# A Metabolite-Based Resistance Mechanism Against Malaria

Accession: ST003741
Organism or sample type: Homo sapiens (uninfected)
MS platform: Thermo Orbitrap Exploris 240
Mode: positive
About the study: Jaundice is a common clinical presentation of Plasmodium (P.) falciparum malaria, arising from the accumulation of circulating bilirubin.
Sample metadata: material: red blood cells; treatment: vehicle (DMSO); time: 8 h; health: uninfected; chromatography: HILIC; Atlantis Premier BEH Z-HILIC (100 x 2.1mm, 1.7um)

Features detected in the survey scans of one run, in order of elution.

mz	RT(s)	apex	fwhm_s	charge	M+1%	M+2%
843.2184	849	1.1e5	6	-	-	-
756.9496	849	8.3e4	13	-	-	-
800.5253	849	8.1e4	4	-	-	-
892.4690	849	8.0e4	12	-	-	-
839.4415	849	7.8e4	8	-	-	-
849.8825	849	7.8e4	9	-	-	-
845.6622	849	6.6e4	6	-	-	-
850.6128	849	6.6e4	9	-	-	-
837.4392	849	6.2e4	11	-	-	-
892.2350	850	1.4e5	9	-	-	-
794.6293	850	9.5e4	20	-	-	-
889.1171	850	9.5e4	6	-	-	-
793.9453	850	8.6e4	19	-	-	-
759.1508	850	8.6e4	23	-	-	-
839.3859	850	8.4e4	22	2	118	-
805.4225	850	7.2e4	6	-	-	-
852.2723	850	7.1e4	10	-	-	-
721.0009	850	6.8e4	9	-	-	-
894.5860	850	6.3e4	6	-	-	-
889.6451	851	1.5e5	14	-	-	-
800.2600	851	1.2e5	10	-	-	-
837.3880	851	1.0e5	11	-	-	-
889.4679	851	9.1e4	12	-	-	-
291.1295	851	6.7e4	5	-	-	-
795.9992	851	6.5e4	15	-	-	-
888.5853	851	6.1e4	6	-	-	-
319.1606	852	3.7e5	6	-	-	-
798.2625	852	1.5e5	13	-	-	-
756.4992	852	1.4e5	12	-	-	-
888.3506	852	1.2e5	8	-	-	-
846.5530	852	1.2e5	14	-	-	-
723.3353	852	8.1e4	13	-	-	-
758.1499	852	7.8e4	12	-	-	-
837.2731	852	7.1e4	10	-	-	-
857.0667	852	6.7e4	8	-	-	-
194.1172	852	3.1e5	11	-	-	-
184.0730	852	2.8e5	80	-	-	-
840.3323	852	1.7e5	6	-	-	-
843.3309	852	1.4e5	22	-	-	-
759.6515	852	1.4e5	3	-	-	-
756.4493	852	1.4e5	11	-	-	-
838.2197	852	1.2e5	6	1	66	-
797.5804	852	1.2e5	18	-	-	-
796.0509	852	1.1e5	14	-	-	-
802.3665	852	1.1e5	11	-	-	-
896.3491	852	1.1e5	26	-	-	-
759.2007	852	1.1e5	16	-	-	-
885.5780	852	9.3e4	18	-	-	-
74.0977	852	8.5e4	19	-	-	-
688.6388	852	8.2e4	6	-	-	-
799.8398	852	8.1e4	33	-	-	-
882.5766	852	7.2e4	14	-	-	-
795.6315	852	6.1e4	7	-	-	-
757.0503	853	3.0e5	6	-	-	-
840.2210	853	1.8e5	6	-	-	-
842.0544	853	1.5e5	9	-	-	-
839.6096	853	8.9e4	9	-	-	-
894.4087	853	8.2e4	26	-	-	-
758.3513	853	8.2e4	8	-	-	-
898.9375	853	6.7e4	11	-	-	-
462.1936	853	6.0e4	4	-	-	-
797.4751	854	2.9e5	19	-	-	-
889.9393	854	2.0e5	15	-	-	-
842.2216	854	1.4e5	23	-	-	-
891.7639	854	1.3e5	26	-	-	-
798.5265	854	1.3e5	6	-	-	-
892.3516	854	1.0e5	14	-	-	-
756.5993	854	9.2e4	7	-	-	-
882.4084	854	7.3e4	5	-	-	-
721.0484	854	6.2e4	6	-	-	-
799.6328	855	1.5e5	8	-	-	-
844.2739	855	1.3e5	10	-	-	-
844.3854	855	1.2e5	16	-	-	-
839.4979	855	9.2e4	30	-	-	-
890.2929	855	9.1e4	6	-	-	-
836.2193	855	6.5e4	7	-	-	-
793.3133	855	6.2e4	6	-	-	-
891.4117	856	1.7e5	7	-	-	-
375.3211	856	1.6e5	81	-	-	-
794.8416	856	9.8e4	14	-	-	-
800.3135	856	9.5e4	16	-	-	-
890.1166	856	6.8e4	17	-	-	-
797.8422	857	1.6e5	11	-	-	-
838.0528	857	1.3e5	19	-	-	-
723.1920	857	1.2e5	13	-	-	-
893.5293	857	1.1e5	7	-	-	-
794.3658	857	1.0e5	16	-	-	-
797.9471	857	1.0e5	26	-	-	-
794.0486	857	8.7e4	13	-	-	-
759.0498	857	7.9e4	8	-	-	-
805.6868	857	7.9e4	31	-	-	-
194.1172	858	3.2e5	27	-	-	-
756.5509	858	1.2e5	5	-	-	-
891.4690	858	1.1e5	15	-	-	-
886.3501	858	1.0e5	6	-	-	-
844.8291	858	9.5e4	6	-	-	-
802.2623	858	7.9e4	8	-	-	-
887.5247	858	7.6e4	18	-	-	-
898.6445	858	6.3e4	7	-	-	-
838.3317	859	1.1e5	23	3	90	-
844.2183	859	9.9e4	7	2	106	-
795.8949	859	8.5e4	17	-	-	-
756.3501	859	7.0e4	13	-	-	-
800.4182	860	1.1e5	7	-	-	-
893.5868	860	1.0e5	11	-	-	-
793.2605	860	8.6e4	6	-	-	-
893.7041	860	8.0e4	7	-	-	-
795.2630	860	7.5e4	6	-	-	-
796.2097	861	1.7e5	13	-	-	-
846.9414	861	1.3e5	5	-	-	-
890.0578	861	1.2e5	13	-	-	-
887.9979	861	1.2e5	24	-	-	-
723.2873	861	8.8e4	7	-	-	-
845.1633	861	8.0e4	20	-	-	-
813.2164	861	7.3e4	9	-	-	-
844.1096	862	1.1e5	9	-	-	-
887.2909	862	9.1e4	40	-	-	-
850.2793	863	2.1e5	6	-	-	-
758.4002	863	1.8e5	7	-	-	-
794.9471	863	1.3e5	18	-	-	-
261.0366	863	1.0e5	16	-	-	-
887.2321	863	9.6e4	17	-	-	-
840.8322	863	9.5e4	16	-	-	-
794.2593	863	9.4e4	8	-	-	-
836.9984	863	7.2e4	11	-	-	-
756.4502	863	7.2e4	6	-	-	-
850.5040	864	1.2e5	7	-	-	-
889.0557	864	1.1e5	13	-	-	-
796.5263	864	1.1e5	10	-	-	-
798.7885	864	1.0e5	15	1	79	-
758.5011	864	9.9e4	6	-	-	-
836.2731	864	9.5e4	6	-	-	-
723.3835	864	9.2e4	9	-	-	-
838.5530	864	9.1e4	40	1	78	-
839.7762	864	8.7e4	7	-	-	-
896.8777	864	8.3e4	6	-	-	-
892.1166	865	1.6e5	8	-	-	-
758.4495	865	8.7e4	12	-	-	-
885.5248	865	7.4e4	7	-	-	-
462.1937	865	6.7e4	4	-	-	-
896.4090	865	1.6e5	9	-	-	-
793.1049	865	1.3e5	14	1	74	-
805.5825	865	1.2e5	22	-	-	-
797.7371	865	1.2e5	13	-	-	-
779.3355	865	1.1e5	19	-	-	-
888.9395	865	1.0e5	28	-	-	-
665.0995	865	1.0e5	7	-	-	-
894.5833	865	8.6e4	9	-	-	-
837.8289	865	8.5e4	14	-	-	-
837.3885	865	7.6e4	10	-	-	-
799.3169	866	4.0e5	16	-	-	-
842.6102	866	2.6e5	6	-	-	-
890.2339	866	1.3e5	16	-	-	-
888.8214	866	9.9e4	10	-	-	-
896.7622	866	9.9e4	18	1	82	-
846.4942	866	8.3e4	7	-	-	-
234.1444	866	8.1e4	5	-	-	-
886.4668	866	7.0e4	5	-	-	-
758.3509	866	6.4e4	6	-	-	-
890.1752	867	1.5e5	16	-	-	-
797.8957	867	1.1e5	22	-	-	-
794.2060	867	7.3e4	7	-	-	-
839.6090	867	6.0e4	6	-	-	-
889.7045	868	2.6e5	6	-	-	-
793.2617	868	1.2e5	7	-	-	-
756.3986	868	1.1e5	17	-	-	-
888.9987	868	1.0e5	10	-	-	-
805.7933	868	9.9e4	13	-	-	-
897.8194	868	6.7e4	9	-	-	-
800.1545	869	1.7e5	9	-	-	-
842.9444	869	1.5e5	12	-	-	-
839.7204	869	1.5e5	7	-	-	-
840.7762	869	1.3e5	7	-	-	-
888.8799	869	9.2e4	12	-	-	-
893.6456	869	8.9e4	18	-	-	-
797.6322	870	1.7e5	6	1	81	-
805.7402	870	1.2e5	11	-	-	-
843.0550	870	1.2e5	6	-	-	-
891.3542	870	9.9e4	12	-	-	-
759.1502	871	1.3e5	14	-	-	-
857.8680	871	8.4e4	7	-	-	-
795.8405	871	6.6e4	7	-	-	-
802.4197	872	1.4e5	7	-	-	-
838.4425	872	1.2e5	16	-	-	-
721.4784	873	2.6e5	6	-	-	-
838.9975	873	2.1e5	13	-	-	-
797.8420	873	1.3e5	10	-	-	-
800.3132	873	1.2e5	10	-	-	-
850.1112	873	1.1e5	8	-	-	-
839.5548	873	9.0e4	10	-	-	-
894.3486	873	8.3e4	7	-	-	-
844.9991	873	8.3e4	16	-	-	-
889.2357	873	7.9e4	6	-	-	-
891.4689	874	1.6e5	14	-	-	-
839.2774	874	1.2e5	30	-	-	-
845.1089	874	8.3e4	13	-	-	-
843.8338	875	2.9e5	37	-	-	-
723.2873	875	1.9e5	14	-	-	-
891.7064	875	1.5e5	10	-	-	-
839.3322	875	1.2e5	7	2	91	-
882.4080	875	1.1e5	15	-	-	-
837.0536	875	9.2e4	12	-	-	-
885.5204	875	8.5e4	6	-	-	-
892.5282	875	8.1e4	8	-	-	-
887.1148	875	7.3e4	14	-	-	-
891.2929	876	1.9e5	4	-	-	-
842.9978	876	1.4e5	18	-	-	-
896.2901	876	1.3e5	26	-	-	-
794.4724	876	1.1e5	9	-	-	-
846.0536	876	1.0e5	6	-	-	-
836.3315	876	9.8e4	9	-	-	-
847.8323	876	9.4e4	5	-	-	-
136.0615	876	9.2e4	330	-	-	-
799.8415	876	7.4e4	7	-	-	-
755.1990	876	6.7e4	13	-	-	-
723.3356	876	1.4e5	8	-	-	-
885.6873	876	1.2e5	5	-	-	-
798.4206	876	1.2e5	27	-	-	-
805.6352	876	1.2e5	22	-	-	-
892.4691	876	1.1e5	19	-	-	-
846.6083	876	1.1e5	18	-	-	-
794.9990	876	9.7e4	7	-	-	-
896.7037	877	2.0e5	13	-	-	-
843.2197	877	1.7e5	14	-	-	-
889.5280	877	1.4e5	9	-	-	-
799.6858	877	1.4e5	5	-	-	-
798.5789	877	1.3e5	9	-	-	-
858.3377	877	1.2e5	6	-	-	-
794.1020	877	1.0e5	7	-	-	-
756.4498	877	9.1e4	10	-	-	-
845.8287	877	8.2e4	9	-	-	-
797.9467	878	2.7e5	5	-	-	-
759.6018	878	2.2e5	18	-	-	-
798.2097	878	1.9e5	15	-	-	-
756.5493	878	1.7e5	6	-	-	-
797.7897	878	1.2e5	17	-	-	-
758.2500	878	1.0e5	9	-	-	-
844.8847	878	1.0e5	6	-	-	-
757.7016	878	9.9e4	32	-	-	-
837.2742	878	8.7e4	13	-	-	-
759.6513	879	1.9e5	20	-	-	-
799.9448	879	1.7e5	22	-	-	-
840.8884	879	1.4e5	24	-	-	-
892.8202	879	1.2e5	41	-	-	-
892.5846	879	9.7e4	7	-	-	-
758.0506	879	8.5e4	10	-	-	-
898.0538	879	7.9e4	10	-	-	-
438.3782	879	6.5e4	10	-	-	-
896.5848	880	2.0e5	27	-	-	-
838.6645	880	1.5e5	9	-	-	-
887.3490	880	1.5e5	19	-	-	-
887.4088	880	1.4e5	18	-	-	-
838.2204	880	1.4e5	24	1	52	-
844.1630	880	1.3e5	9	-	-	-
760.1982	880	1.2e5	13	-	-	-
688.5925	880	1.0e5	6	-	-	-
836.3834	880	1.0e5	7	2	79	-
839.8879	880	8.4e4	6	-	-	-
98.9810	880	6.0e4	25	-	-	-
882.5198	881	1.5e5	9	-	-	-
842.8890	881	1.4e5	10	-	-	-
839.7770	881	1.1e5	12	-	-	-
844.8294	881	1.1e5	17	-	-	-
840.7780	881	1.0e5	6	-	-	-
800.4721	881	8.7e4	15	-	-	-
850.1684	882	1.6e5	6	-	-	-
847.1087	882	1.6e5	11	-	-	-
837.3873	882	1.6e5	11	1	57	-
793.9455	882	1.5e5	6	-	-	-
888.9977	882	1.4e5	8	-	-	-
723.2400	882	1.4e5	8	-	-	-
888.9388	882	1.3e5	6	-	-	-
798.5270	882	1.2e5	12	-	-	-
890.2924	882	1.2e5	10	-	-	-
802.3138	882	1.0e5	18	-	-	-
799.8930	882	1.0e5	17	-	-	-
802.1555	882	7.6e4	7	-	-	-
802.4184	882	6.4e4	6	-	-	-
837.6667	882	6.1e4	10	-	-	-
754.8981	882	6.0e4	6	-	-	-
759.7016	883	1.4e5	19	-	-	-
892.7612	883	1.4e5	31	-	-	-
893.7602	883	1.2e5	9	-	-	-
839.6646	883	1.2e5	16	-	-	-
886.2917	883	1.1e5	9	-	-	-
756.9507	883	1.1e5	11	-	-	-
839.4976	883	1.1e5	6	-	-	-
797.8409	883	1.1e5	6	-	-	-
886.4672	883	9.3e4	16	-	-	-
800.5250	883	9.2e4	10	-	-	-
895.3469	883	8.4e4	14	-	-	-
894.5868	883	5.9e4	6	-	-	-
796.1583	884	2.3e5	13	-	-	-
795.4198	884	1.2e5	30	-	-	-
723.1915	884	1.1e5	9	-	-	-
795.8940	884	1.0e5	10	-	-	-
844.2729	885	1.9e5	13	-	-	-
759.1513	885	1.3e5	8	1	58	-
721.0489	885	1.1e5	9	-	-	-
796.3682	886	2.9e5	8	-	-	-
838.7761	886	2.6e5	13	-	-	-
794.9987	886	2.3e5	6	-	-	-
893.9358	886	2.2e5	9	-	-	-
896.6432	886	2.0e5	7	-	-	-
891.6443	886	1.8e5	18	-	-	-
892.2929	886	1.5e5	13	-	-	-
888.7624	886	1.4e5	12	-	-	-
887.2325	886	1.3e5	8	-	-	-
896.8777	886	1.2e5	6	-	-	-
796.5274	886	1.2e5	8	-	-	-
850.5041	886	1.1e5	7	-	-	-
888.7021	886	9.2e4	7	-	-	-
798.8922	886	9.0e4	8	-	-	-
888.5264	886	8.8e4	17	-	-	-
844.3299	887	2.4e5	7	-	-	-
839.0529	887	2.0e5	6	-	-	-
837.9987	887	1.7e5	8	2	54	-
891.8239	887	1.5e5	10	-	-	-
199.1802	887	1.4e5	409	-	-	-
754.9993	887	1.1e5	11	-	-	-
888.8804	887	1.1e5	6	-	-	-
848.8295	887	8.0e4	8	-	-	-
848.0518	887	6.6e4	7	-	-	-
427.0945	888	6.5e5	6	-	-	-
721.3348	888	3.7e5	6	-	-	-
805.6866	888	2.0e5	25	-	-	-
896.4676	888	1.7e5	22	-	-	-
798.9461	888	1.6e5	33	-	-	-
758.5509	888	1.5e5	13	-	-	-
755.0991	888	1.3e5	18	-	-	-
797.6844	888	1.2e5	20	-	-	-
449.0765	888	1.2e5	6	-	-	-
453.0835	888	1.1e5	7	-	-	-
805.4762	888	1.1e5	13	-	-	-
795.6324	888	1.0e5	7	-	-	-
793.3128	888	9.5e4	11	-	-	-
845.8834	888	7.8e4	9	-	-	-
795.1550	888	7.1e4	6	-	-	-
368.2192	888	6.6e4	39	-	-	-
843.3874	888	2.9e5	6	-	-	-
794.9446	888	2.4e5	5	-	-	-
794.8400	888	2.2e5	6	-	-	-
799.0517	888	2.1e5	27	-	-	-
797.7888	888	2.0e5	10	-	-	-
758.4508	888	1.5e5	7	-	-	-
887.4669	888	1.1e5	31	-	-	-
793.9984	888	1.0e5	11	-	-	-
723.4784	888	7.9e4	11	-	-	-
798.3684	889	2.9e5	8	-	-	-
846.8307	889	1.6e5	31	-	-	-
756.6507	889	1.6e5	12	-	-	-
857.7693	889	1.5e5	41	-	-	-
888.4084	889	1.5e5	36	-	-	-
839.7212	889	1.0e5	6	3	132	-
889.1753	889	1.0e5	29	-	-	-
800.3661	889	9.7e4	8	-	-	-
756.6000	889	9.4e4	10	-	-	-
805.8448	889	8.1e4	10	-	-	-
796.2099	890	2.8e5	15	-	-	-
757.7013	890	2.0e5	6	-	-	-
798.2627	890	1.9e5	13	-	-	-
838.6087	890	1.8e5	12	-	-	-
798.4734	890	1.7e5	41	-	-	-
798.5260	890	1.7e5	8	-	-	-
805.5295	890	1.4e5	9	-	-	-
802.1019	890	1.3e5	6	-	-	-
794.1550	890	1.3e5	24	-	-	-
885.7433	890	1.3e5	6	-	-	-
758.2992	890	1.1e5	5	-	-	-
723.1441	891	1.9e5	17	-	-	-
844.7760	891	1.6e5	12	-	-	-
844.0548	891	1.3e5	10	-	-	-
837.3293	891	1.3e5	18	-	-	-
838.5532	891	1.3e5	13	-	-	-
882.5203	891	1.2e5	8	-	-	-
756.4500	891	1.2e5	6	-	-	-
844.8314	891	1.2e5	9	-	-	-
837.1646	891	1.1e5	12	-	-	-
190.1256	891	6.1e4	8	-	-	-
800.2076	892	1.7e5	6	-	-	-
805.7935	892	1.5e5	18	-	-	-
794.2615	892	1.4e5	7	-	-	-
893.6475	892	1.1e5	7	-	-	-
857.8703	892	8.9e4	15	-	-	-
759.6016	893	3.7e5	7	-	-	-
850.3373	893	1.9e5	14	-	-	-
896.2899	893	1.5e5	10	-	-	-
844.9419	893	1.4e5	18	-	-	-
885.5768	893	1.3e5	17	-	-	-
836.2775	893	1.3e5	9	-	-	-
849.1081	893	9.9e4	10	-	-	-
840.4436	894	3.3e5	17	-	-	-
888.2333	894	2.4e5	6	-	-	-
887.4089	894	2.2e5	8	-	-	-
839.5523	894	1.5e5	6	-	-	-
756.4997	894	1.5e5	27	-	-	-
845.0531	894	1.3e5	6	-	-	-
850.5602	894	1.3e5	14	-	-	-
882.2979	894	1.1e5	6	-	-	-
839.3327	894	1.1e5	19	-	-	-
